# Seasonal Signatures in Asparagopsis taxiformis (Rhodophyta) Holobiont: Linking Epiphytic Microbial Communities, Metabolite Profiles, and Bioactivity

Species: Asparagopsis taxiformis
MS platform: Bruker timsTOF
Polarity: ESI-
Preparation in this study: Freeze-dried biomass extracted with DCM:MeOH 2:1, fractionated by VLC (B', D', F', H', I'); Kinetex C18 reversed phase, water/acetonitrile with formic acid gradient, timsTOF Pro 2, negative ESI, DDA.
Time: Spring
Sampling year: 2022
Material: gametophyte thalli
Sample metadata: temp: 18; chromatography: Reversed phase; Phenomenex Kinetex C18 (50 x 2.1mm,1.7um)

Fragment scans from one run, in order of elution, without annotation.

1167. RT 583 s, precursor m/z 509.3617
(126.904) 683; (363.185) 999

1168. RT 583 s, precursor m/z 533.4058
(126.904) 85; (473.386) 999; (474.388) 452; (475.389) 56

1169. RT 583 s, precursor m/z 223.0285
(223.032) 999

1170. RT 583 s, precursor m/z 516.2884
(150.991) 999

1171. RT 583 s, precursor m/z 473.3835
(457.357) 214; (473.386) 999

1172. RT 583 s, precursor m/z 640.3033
(161.100) 999; (309.287) 182; (312.292) 276

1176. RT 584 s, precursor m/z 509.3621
(509.260) 999

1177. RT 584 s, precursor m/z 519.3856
(329.285) 52; (473.386) 999; (474.387) 408; (475.389) 62

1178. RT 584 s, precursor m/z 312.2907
(184.012) 999

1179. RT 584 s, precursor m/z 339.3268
(322.331) 8; (339.327) 999

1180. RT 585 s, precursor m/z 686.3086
(134.894) 77; (312.289) 473; (313.278) 82; (313.295) 203; (456.269) 127; (496.285) 90; (516.294) 154; (641.572) 999;
(642.573) 221; (651.494) 99; (652.530) 100

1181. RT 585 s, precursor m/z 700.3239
(305.005) 40; (312.291) 662; (313.296) 98; (456.267) 43; (476.271) 54; (496.283) 105; (516.283) 74; (641.573) 999;
(642.574) 340

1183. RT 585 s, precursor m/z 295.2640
(220.138) 60; (295.265) 999

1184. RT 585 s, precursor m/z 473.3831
(387.277) 255; (473.385) 999

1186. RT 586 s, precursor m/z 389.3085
(329.288) 999

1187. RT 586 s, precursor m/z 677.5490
(126.905) 999

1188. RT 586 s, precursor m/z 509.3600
(363.181) 999; (433.260) 811

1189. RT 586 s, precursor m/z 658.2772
(284.261) 999

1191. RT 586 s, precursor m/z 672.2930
(270.062) 195; (282.281) 200; (284.260) 873; (336.999) 205; (339.328) 952; (340.331) 999; (468.255) 200; (488.254) 368;
(565.852) 294; (611.334) 400

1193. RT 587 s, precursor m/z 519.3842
(161.103) 85; (219.090) 81; (330.288) 85; (419.353) 111; (457.353) 89; (473.387) 999; (474.387) 642; (474.447) 87;
(475.389) 142

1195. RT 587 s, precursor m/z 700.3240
(312.291) 740; (313.297) 90; (456.269) 69; (476.277) 109; (496.283) 101; (516.287) 71; (641.573) 999; (642.576) 365

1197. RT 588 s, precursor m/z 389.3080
(329.288) 999

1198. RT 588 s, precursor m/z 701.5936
(312.291) 346; (313.295) 100; (476.276) 98; (496.282) 86; (641.573) 999; (642.575) 524; (643.578) 118

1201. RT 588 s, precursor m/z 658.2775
(284.259) 941; (312.293) 903; (448.246) 999; (594.326) 730

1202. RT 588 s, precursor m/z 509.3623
(509.260) 999

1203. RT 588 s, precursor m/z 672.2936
(284.259) 999; (285.012) 123; (339.326) 865; (339.339) 174; (340.329) 589; (428.245) 123; (448.245) 121; (488.258) 214

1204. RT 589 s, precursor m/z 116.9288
(100.924) 510; (116.929) 999

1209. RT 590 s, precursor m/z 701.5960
(312.291) 373; (313.294) 114; (456.266) 42; (476.272) 60; (496.281) 98; (516.292) 52; (641.572) 999; (642.577) 485;
(643.576) 171

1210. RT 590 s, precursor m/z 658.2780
(284.262) 999

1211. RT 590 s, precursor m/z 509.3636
(509.263) 999

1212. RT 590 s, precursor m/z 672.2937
(216.989) 165; (284.259) 999; (285.265) 232; (339.328) 651; (340.331) 595; (448.241) 310; (468.255) 137; (534.358) 172

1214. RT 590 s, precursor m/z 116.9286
(100.927) 999

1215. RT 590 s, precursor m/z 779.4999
(126.905) 218; (473.386) 161; (779.494) 999

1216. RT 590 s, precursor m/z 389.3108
(329.292) 999

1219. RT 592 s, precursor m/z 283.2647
(246.067) 8; (283.265) 999

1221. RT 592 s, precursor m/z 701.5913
(312.291) 206; (641.573) 999; (642.576) 482; (643.576) 137

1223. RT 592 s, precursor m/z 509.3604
(363.189) 999

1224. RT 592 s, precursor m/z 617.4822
(283.266) 490; (284.267) 384; (285.271) 365; (363.185) 908; (364.189) 337; (531.373) 999; (532.374) 387; (533.374) 140;
(600.465) 119; (601.449) 971; (602.434) 172; (602.458) 624; (603.458) 128; (617.486) 627

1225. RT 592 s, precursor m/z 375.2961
(185.153) 999

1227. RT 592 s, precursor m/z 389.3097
(329.289) 999

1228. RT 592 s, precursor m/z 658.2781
(199.129) 661; (284.262) 999; (312.285) 584

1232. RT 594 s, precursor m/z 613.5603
(283.265) 999; (284.268) 263

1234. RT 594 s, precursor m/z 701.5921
(312.290) 189; (313.292) 52; (641.573) 999; (642.574) 423; (643.578) 152

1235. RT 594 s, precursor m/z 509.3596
(126.905) 534; (363.188) 999

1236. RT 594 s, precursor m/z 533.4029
(473.386) 999; (474.387) 342; (475.389) 99

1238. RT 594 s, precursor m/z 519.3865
(219.088) 89; (455.368) 88; (473.386) 999; (474.388) 450

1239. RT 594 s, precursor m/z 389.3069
(329.286) 999

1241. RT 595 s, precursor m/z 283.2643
(221.068) 6; (283.264) 999

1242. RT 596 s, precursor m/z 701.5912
(312.290) 159; (313.297) 45; (641.573) 999; (642.576) 599; (643.580) 126

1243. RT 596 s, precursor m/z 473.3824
(219.090) 260; (457.353) 155; (473.386) 999

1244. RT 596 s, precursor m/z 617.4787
(283.264) 771; (284.268) 333; (285.271) 110; (363.185) 671; (364.188) 143; (531.373) 915; (532.377) 223; (601.449) 999;
(602.456) 430; (603.444) 125; (617.481) 500

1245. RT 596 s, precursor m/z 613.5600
(283.264) 999; (284.267) 234; (534.355) 53

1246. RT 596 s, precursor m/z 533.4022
(473.385) 999; (474.387) 465; (475.384) 82

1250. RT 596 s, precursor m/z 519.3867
(126.904) 77; (294.728) 65; (473.384) 999; (474.387) 317; (475.384) 86

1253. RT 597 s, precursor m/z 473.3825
(457.360) 99; (473.384) 999

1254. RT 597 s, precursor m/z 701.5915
(312.291) 110; (641.573) 999; (642.576) 457; (643.575) 142

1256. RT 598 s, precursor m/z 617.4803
(284.265) 273; (285.268) 101; (363.186) 999; (364.188) 398; (365.183) 133; (381.200) 97; (531.373) 864; (532.376) 430;
(533.382) 92; (582.470) 121; (601.451) 936; (602.452) 285; (603.455) 121; (617.485) 311

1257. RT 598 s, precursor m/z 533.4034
(473.386) 999; (474.388) 284; (475.389) 83

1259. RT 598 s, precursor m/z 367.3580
(306.203) 128; (367.360) 999

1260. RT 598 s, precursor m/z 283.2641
(283.264) 999

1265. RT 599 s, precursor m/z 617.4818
(126.906) 127; (283.266) 274; (363.186) 777; (364.183) 294; (531.373) 999; (532.373) 483; (601.450) 852; (602.457) 540;
(603.449) 111; (603.459) 136; (617.486) 309

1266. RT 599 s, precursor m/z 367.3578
(220.091) 101; (367.360) 999

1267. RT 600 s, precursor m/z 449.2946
(363.185) 846; (364.188) 520; (365.183) 145; (433.264) 999; (434.265) 289

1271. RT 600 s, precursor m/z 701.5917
(312.291) 118; (641.572) 999; (642.576) 478; (643.576) 180

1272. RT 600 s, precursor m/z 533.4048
(473.384) 999; (474.388) 337; (475.386) 87

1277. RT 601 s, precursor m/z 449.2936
(161.100) 67; (363.184) 999; (364.185) 265; (433.264) 514; (434.264) 168; (435.255) 97

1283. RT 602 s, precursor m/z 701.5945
(312.291) 56; (641.573) 999; (642.575) 502; (643.576) 135

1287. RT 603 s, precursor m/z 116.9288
(100.926) 472; (116.928) 999

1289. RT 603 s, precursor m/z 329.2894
(221.154) 52; (236.107) 43; (283.264) 225; (284.267) 74; (284.282) 40; (313.255) 164; (329.289) 999

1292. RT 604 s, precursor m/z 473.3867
(387.281) 129; (428.361) 144; (457.359) 177; (473.385) 999

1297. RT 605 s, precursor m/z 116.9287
(116.928) 999

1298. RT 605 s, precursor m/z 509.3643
(363.181) 999

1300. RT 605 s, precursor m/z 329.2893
(283.267) 79; (311.281) 65; (313.242) 45; (313.259) 96; (314.257) 39; (329.288) 999

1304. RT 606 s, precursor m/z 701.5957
(312.293) 65; (641.573) 999; (642.577) 463; (643.578) 121
